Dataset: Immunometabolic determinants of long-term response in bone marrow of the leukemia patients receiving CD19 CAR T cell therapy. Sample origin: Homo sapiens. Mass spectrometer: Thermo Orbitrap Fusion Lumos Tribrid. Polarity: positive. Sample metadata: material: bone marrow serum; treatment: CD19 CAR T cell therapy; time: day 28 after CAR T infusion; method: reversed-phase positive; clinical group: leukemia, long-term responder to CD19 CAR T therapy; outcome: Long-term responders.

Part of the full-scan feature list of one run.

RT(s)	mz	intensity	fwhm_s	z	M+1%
2	158.003	3.1e6	26	1	5
2	297.083	2.6e6	1	1	18
2	182.985	2.5e6	19	1	6
2	159.969	2.4e6	3	-	-
2	164.994	2.3e6	1	-	-
2	299.062	1.8e6	1	1	22
2	161.003	1.2e6	1	-	-
2	139.963	1.1e6	2	-	-
2	281.051	1.1e6	1	-	-
2	271.873	9.6e5	3	-	-
2	163.998	9.6e5	1	-	-
2	162.002	9.5e5	1	-	-
2	295.897	8.4e5	4	-	-
2	140.985	7.4e5	51	-	-
2	223.989	6.7e5	5	-	-
2	111.968	6.6e5	5	-	-
2	121.972	6.3e5	39	-	-
2	267.902	5.8e5	11	-	-
3	268.246	2.4e6	18	1	16
3	217.960	1.6e6	46	-	-
3	165.982	8.5e5	12	-	-
3	130.008	6.8e5	2	-	-
3	194.944	6.4e5	5	-	-
3	153.998	1.3e6	10	-	-
3	166.981	5.7e5	23	-	-
3	145.049	5.2e5	2	-	-
4	137.987	2.9e6	47	1	3
4	138.986	2.7e6	14	-	-
4	190.993	2.6e6	22	1	5
4	140.982	2.3e6	4	-	-
4	149.967	1.2e6	21	-	-
4	153.127	8.7e5	50	-	-
6	130.008	9.1e5	3	-	-
6	145.049	6.8e5	2	-	-
6	125.986	1.3e6	7	-	-
7	126.136	5.4e5	6	-	-
11	128.951	2.1e6	9	-	-
11	130.966	1.3e6	11	-	-
13	126.136	7.8e5	7	-	-
17	127.039	5.5e5	28	-	-
19	125.986	1.5e6	15	-	-
21	181.993	8.1e5	51	-	-
21	126.136	7.5e5	3	-	-
21	130.008	9.4e5	6	-	-
22	130.966	1.2e6	5	-	-
26	239.149	8.7e5	47	-	-
28	125.986	1.6e6	6	-	-
28	264.160	5.7e5	48	-	-
30	126.136	8.8e5	10	1	8
32	140.982	2.0e6	3	-	-
33	145.050	9.7e5	41	-	-
33	126.091	5.5e5	47	-	-
33	355.070	4.4e6	25	1	27
33	374.099	6.4e5	24	-	-
34	138.986	2.5e6	37	-	-
34	125.986	1.5e6	4	-	-
34	130.966	1.2e6	11	-	-
34	130.008	9.1e5	7	-	-
34	115.970	5.9e5	32	-	-
35	128.019	6.3e5	35	-	-
36	151.096	7.3e5	21	-	-
37	125.986	1.6e6	6	-	-
38	235.181	1.8e6	48	1	16
38	128.951	1.6e6	5	-	-
38	130.966	1.0e6	3	-	-
38	149.023	7.1e5	43	-	-
38	204.928	6.2e5	48	-	-
38	143.034	5.8e5	38	-	-
40	195.123	2.1e6	47	-	-
40	126.136	9.2e5	10	-	-
40	151.096	7.9e5	3	-	-
41	373.099	2.5e6	25	-	-
42	130.008	8.9e5	8	-	-
42	139.987	6.2e5	13	-	-
43	128.951	1.5e6	10	-	-
43	130.966	1.1e6	14	-	-
43	144.961	8.2e5	29	-	-
44	163.940	5.4e5	28	-	-
44	140.982	2.1e6	7	-	-
45	135.945	7.5e5	15	-	-
45	224.899	6.3e5	47	-	-
46	110.009	6.1e5	41	-	-
46	126.950	5.4e5	29	-	-
47	151.096	7.1e5	12	-	-
48	140.982	1.7e6	5	-	-
49	132.998	9.6e5	2	-	-
49	145.050	8.8e5	7	-	-
49	111.012	7.9e5	6	-	-
49	120.981	7.1e5	3	-	-
50	129.020	3.4e6	6	1	9
50	105.003	1.7e6	4	-	-
50	214.918	1.4e6	6	-	-
50	235.952	9.1e5	6	-	-
50	210.903	5.7e5	6	-	-
51	279.924	1.3e6	6	1	8
51	263.947	1.3e6	6	1	23
51	255.944	8.6e5	6	-	-
51	212.936	6.1e5	5	1	23
52	167.013	2.5e6	6	1	6
52	216.951	1.9e6	6	-	-
